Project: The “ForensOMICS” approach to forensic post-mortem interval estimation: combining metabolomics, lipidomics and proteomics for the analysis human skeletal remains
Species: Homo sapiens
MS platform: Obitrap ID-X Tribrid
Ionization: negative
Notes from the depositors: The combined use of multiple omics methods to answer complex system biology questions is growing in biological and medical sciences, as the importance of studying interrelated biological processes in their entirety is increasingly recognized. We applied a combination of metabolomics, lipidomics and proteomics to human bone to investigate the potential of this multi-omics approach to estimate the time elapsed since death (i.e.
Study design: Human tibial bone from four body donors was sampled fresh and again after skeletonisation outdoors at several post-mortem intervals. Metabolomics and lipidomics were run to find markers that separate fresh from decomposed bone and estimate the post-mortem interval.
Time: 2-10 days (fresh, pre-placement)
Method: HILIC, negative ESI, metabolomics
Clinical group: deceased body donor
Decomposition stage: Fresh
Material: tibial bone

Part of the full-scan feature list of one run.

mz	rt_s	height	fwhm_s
535.364	110	4.5e4	9
371.228	110	4.4e4	7
419.205	110	4.4e4	10
442.892	110	4.3e4	9
462.878	110	3.8e4	11
705.075	110	3.7e4	6
441.124	110	3.5e4	5
646.854	110	3.4e4	7
954.980	110	3.1e4	5
645.324	110	3.1e4	5
487.001	110	1.1e5	7
446.904	110	1.1e5	9
740.844	110	1.0e5	7
447.195	110	1.0e5	7
580.323	110	9.3e4	9
363.252	110	9.2e4	16
395.128	110	8.7e4	6
403.209	110	7.9e4	7
443.286	110	6.5e4	8
688.830	110	6.2e4	5
358.991	110	6.1e4	8
455.201	110	5.5e4	14
431.030	110	5.5e4	5
723.541	110	5.5e4	9
735.065	110	4.9e4	5
583.343	110	4.9e4	16
583.171	110	4.2e4	5
470.297	110	4.2e4	8
709.452	110	4.2e4	7
457.243	110	4.0e4	7
457.264	110	3.8e4	2
515.162	110	3.6e4	7
373.244	110	3.4e4	6
604.323	110	3.2e4	9
383.240	110	3.1e4	8
549.132	110	3.0e4	4
465.248	110	2.9e4	7
552.856	111	7.0e4	7
515.183	111	6.2e4	10
567.175	111	5.6e4	9
379.187	111	5.1e4	9
808.831	111	5.0e4	7
598.852	111	4.4e4	4
824.805	111	3.1e4	4
876.818	111	3.0e4	3
440.996	111	1.3e5	7
385.244	111	4.7e4	7
416.881	111	4.5e4	5
756.818	111	4.5e4	7
455.285	111	3.8e4	6
662.835	111	3.7e4	8
666.839	111	3.4e4	11
643.494	111	3.4e4	7
803.051	111	3.1e4	4
672.856	112	1.3e5	7
620.843	112	6.2e4	8
484.869	112	6.2e4	7
530.865	112	5.9e4	8
635.162	112	5.2e4	7
415.290	112	4.4e4	7
718.853	112	4.1e4	11
703.150	112	3.7e4	8
423.007	113	6.5e4	9
637.357	113	3.8e4	7
398.227	113	3.4e4	8
394.890	113	3.2e4	7
523.188	113	3.9e4	14
510.879	113	3.8e4	13
429.247	113	3.8e4	9
417.218	113	3.7e4	7
441.250	114	9.8e4	9
665.119	114	8.7e4	6
409.144	114	8.4e4	6
733.106	114	6.4e4	6
477.131	114	6.4e4	8
801.093	114	5.2e4	7
427.173	114	3.9e4	12
885.054	114	3.9e4	8
523.127	114	3.8e4	7
869.079	114	3.8e4	7
361.165	114	1.1e5	7
527.269	114	9.7e4	8
485.277	114	6.2e4	9
545.118	114	5.9e4	7
749.080	114	4.8e4	6
613.105	114	4.8e4	8
681.093	114	4.6e4	6
491.322	114	4.2e4	8
476.276	114	4.1e4	7
493.067	114	3.1e4	8
594.363	115	5.8e4	8
765.586	115	5.3e4	15
699.539	115	4.3e4	8
729.496	115	4.0e4	5
455.140	115	3.3e4	8
607.456	115	3.2e4	7
579.066	115	3.1e4	7
597.132	116	1.2e5	7
627.500	116	1.2e5	7
359.186	116	1.1e5	10
511.078	116	1.1e5	6
623.472	116	8.5e4	7
741.586	116	8.3e4	7
651.373	116	6.7e4	5
462.160	116	5.8e4	9
618.360	116	5.8e4	7
771.542	116	5.6e4	7
590.335	116	5.2e4	6
510.233	116	5.2e4	5
615.460	116	5.2e4	6
737.558	116	5.1e4	8
619.365	116	4.9e4	5
367.214	116	4.7e4	6
673.355	116	4.5e4	5
624.319	116	4.5e4	7
435.080	116	4.2e4	5
980.976	116	4.1e4	5
591.460	116	3.8e4	9
757.279	116	3.6e4	3
434.010	116	3.5e4	11
625.321	116	3.5e4	5
791.264	116	3.2e4	3
643.399	116	3.0e4	5
387.214	116	1.6e5	14
504.277	116	5.2e4	11
591.115	116	3.0e4	7
410.160	116	3.0e4	6
405.087	116	3.0e4	7
357.012	117	4.4e4	13
451.020	117	3.7e4	6
495.159	117	3.0e4	8
481.200	117	2.9e4	5
433.010	117	7.9e4	12
507.271	117	6.3e4	5
375.023	117	5.6e4	10
389.074	117	5.3e4	6
440.355	117	4.5e4	6
411.239	117	3.9e4	6
645.418	117	3.7e4	6
433.216	117	3.0e4	16
373.201	118	9.6e4	10
751.574	118	5.8e4	9
604.350	118	5.1e4	8
665.389	118	4.6e4	4
652.504	118	4.4e4	16
625.449	118	3.7e4	6
638.334	118	3.6e4	8
367.229	119	1.3e5	7
387.285	119	1.2e5	6
507.029	119	6.5e4	16
785.558	119	5.1e4	6
455.265	119	4.5e4	7
441.188	119	3.7e4	10
557.263	119	3.5e4	3
597.077	119	3.3e4	5
764.576	119	3.0e4	9
625.484	119	3.0e4	8
439.352	119	1.4e5	6
553.329	119	8.4e4	8
497.026	119	7.7e4	8
421.028	119	6.2e4	8
456.342	119	5.1e4	8
421.234	119	4.9e4	6
423.160	119	4.3e4	5
671.472	120	1.4e5	6
543.160	120	1.4e5	6
582.339	120	1.1e5	11
637.488	120	9.0e4	10
611.147	120	7.9e4	6
524.249	120	5.0e4	6
355.188	120	4.6e4	7
559.134	120	3.7e4	5
627.121	120	3.4e4	6
679.405	120	3.1e4	4
417.209	120	5.9e4	6
679.135	120	5.5e4	6
539.091	120	4.8e4	5
747.122	120	4.3e4	7
709.527	120	3.6e4	8
405.240	121	5.2e4	8
459.147	121	3.6e4	4
537.143	121	3.2e4	8
521.081	121	1.5e5	8
585.096	121	1.4e5	5
478.292	121	1.2e5	6
509.099	121	7.8e4	5
413.252	121	6.6e4	9
602.087	121	3.6e4	6
485.067	121	3.2e4	5
575.068	121	3.2e4	7
699.073	121	2.9e4	4
388.251	122	6.0e4	5
445.083	122	5.8e4	7
465.054	122	4.6e4	8
653.084	122	3.4e4	7
571.287	122	3.2e4	5
739.460	122	3.1e4	17
743.456	122	3.0e4	9
381.245	123	9.7e4	5
723.466	123	5.3e4	9
463.093	123	4.1e4	5
439.268	123	4.1e4	6
510.985	123	3.5e4	17
749.482	123	3.3e4	14
495.331	123	3.0e4	5
889.241	123	3.0e4	4
425.256	123	1.2e5	5
353.214	123	1.0e5	13
651.501	123	8.4e4	13
596.999	124	1.3e5	5
632.000	124	9.1e4	5
728.987	124	4.7e4	6
480.273	124	4.5e4	8
524.998	124	4.4e4	4
919.640	124	4.4e4	4
772.416	124	4.2e4	6
483.271	124	3.7e4	6
877.595	124	3.2e4	4
494.287	124	2.9e4	6
597.302	124	1.1e5	6
529.372	124	1.0e5	6
469.282	124	7.6e4	5
581.047	124	6.7e4	7
463.341	124	5.6e4	6
658.331	124	5.2e4	4
711.466	124	4.8e4	18
743.492	124	4.2e4	8
604.981	124	4.1e4	5
389.196	124	3.2e4	6
805.554	125	5.8e4	5
365.229	125	4.7e4	15
682.996	125	4.4e4	5
431.315	125	4.1e4	5
553.372	125	4.0e4	10
355.284	125	3.6e4	13
594.851	125	3.4e4	21
441.283	125	3.2e4	9
557.333	125	3.0e4	9
520.302	125	2.9e4	4
433.279	126	1.2e5	6
1066.992	126	9.9e4	6
363.219	126	7.6e4	5
509.287	126	6.9e4	5
506.287	126	6.3e4	6
741.476	126	5.2e4	12
727.496	126	5.1e4	15
557.262	126	4.1e4	5
737.482	126	4.0e4	8
553.125	126	3.2e4	6
449.041	126	3.1e4	19
496.266	126	3.0e4	6
603.500	126	3.0e4	7
417.284	126	1.1e5	9
579.008	126	4.6e4	5
614.110	126	3.5e4	6
642.004	127	6.5e4	5
395.197	127	4.3e4	5
827.449	127	3.3e4	9
615.108	127	3.1e4	5
522.282	128	8.1e4	9
629.515	128	8.0e4	9
613.109	128	6.2e4	6
703.443	128	5.6e4	3
751.497	128	5.5e4	12
713.475	128	4.5e4	9
527.357	128	3.5e4	6
467.276	128	3.1e4	4
514.891	129	1.0e5	27
697.991	129	5.9e4	7
391.224	129	4.1e4	5
360.310	129	3.5e4	5
773.376	129	2.9e4	30
467.300	129	5.4e4	8
433.101	129	3.9e4	5
727.102	129	3.5e4	7
387.095	129	3.0e4	6
481.351	130	1.4e5	7
665.006	130	1.2e5	5
616.984	130	8.7e4	7
579.388	130	5.1e4	8
495.046	130	4.2e4	9
794.978	130	3.9e4	5
573.088	130	3.7e4	5
375.041	130	5.0e4	5
606.300	130	3.5e4	8
537.112	130	3.3e4	7
676.105	130	3.1e4	8
415.316	131	8.6e4	6
662.991	131	6.6e4	5
667.440	131	4.1e4	22
384.873	131	3.3e4	16
649.011	131	2.9e4	5
659.115	132	1.2e5	7
583.117	132	8.0e4	5
458.877	132	5.7e4	17
443.351	132	5.4e4	11
560.347	132	5.3e4	20
600.107	132	4.7e4	5
465.320	132	7.5e4	10
500.276	132	6.1e4	6
479.015	132	4.8e4	5
655.066	132	4.2e4	14
730.327	132	4.0e4	7
651.472	132	4.0e4	6
511.362	132	4.0e4	11
541.372	132	4.0e4	9
520.848	132	3.5e4	17
613.393	132	3.4e4	13
684.338	132	3.3e4	15
726.384	133	4.3e4	28
395.242	133	3.8e4	7
572.851	133	3.2e4	5
571.382	133	3.3e4	9
836.277	133	2.9e4	6
390.266	133	2.9e4	6
555.388	134	5.8e4	12
375.165	134	4.3e4	5
632.316	135	1.1e5	6
715.002	135	1.0e5	6
730.997	135	9.8e4	6
445.258	135	9.8e4	24
429.284	135	5.5e4	5
700.303	135	5.4e4	5
567.388	135	5.1e4	10
597.399	135	3.6e4	11
768.290	135	3.2e4	7
407.242	135	6.9e4	5
390.890	135	6.0e4	23
627.143	135	5.5e4	5
412.121	135	5.4e4	11
357.299	135	3.8e4	10
772.374	135	3.7e4	30
466.300	136	4.9e4	20
521.081	136	4.7e4	7
667.305	136	4.4e4	5
526.313	136	1.4e5	5
476.276	136	1.2e5	5
559.344	136	8.7e4	34
471.330	136	7.8e4	6
517.298	136	4.4e4	17
455.299	137	8.9e4	6
509.334	137	7.9e4	5
495.330	137	4.6e4	11
666.982	137	3.6e4	6
370.295	137	3.5e4	6
452.860	137	3.2e4	18
590.344	138	4.9e4	5
687.128	138	4.8e4	9
641.425	138	4.7e4	7
668.384	138	3.8e4	5
662.838	138	3.2e4	22
443.299	139	6.7e4	7
552.328	139	5.2e4	6
773.591	139	4.3e4	6
865.600	139	3.6e4	21
773.445	139	3.5e4	5
497.346	139	1.3e5	8
388.341	139	7.8e4	5
686.401	139	6.8e4	6
581.403	139	6.3e4	9
891.616	139	3.6e4	12
512.282	139	3.5e4	5
626.368	139	3.0e4	6
511.302	140	8.7e4	5
522.318	140	7.8e4	6
655.440	140	1.3e5	6
659.505	140	6.5e4	5
526.865	140	3.8e4	19
497.091	140	3.7e4	5
371.064	140	3.1e4	9
469.315	141	1.2e5	6
681.456	141	1.0e5	8
507.119	142	1.0e5	6
463.341	142	6.4e4	7
391.250	142	5.0e4	6
368.315	142	3.1e4	6
450.261	142	5.2e4	5
674.125	142	2.9e4	5
1049.003	143	3.5e4	5
697.408	143	3.3e4	35
383.144	143	2.9e4	8
691.395	143	9.6e4	7
455.336	143	5.1e4	5
718.415	143	5.0e4	6
467.336	143	3.8e4	9
624.291	143	3.6e4	5
802.248	143	3.5e4	6
421.297	144	1.1e5	23
682.258	144	8.1e4	8
750.246	144	6.8e4	7
550.349	144	5.4e4	8
457.315	144	5.3e4	7
691.437	144	4.7e4	5
818.233	144	4.2e4	8
948.251	144	4.1e4	9
692.283	144	4.1e4	9
942.233	144	3.5e4	5
886.221	144	3.5e4	6
600.285	144	3.3e4	6
769.411	144	3.1e4	8
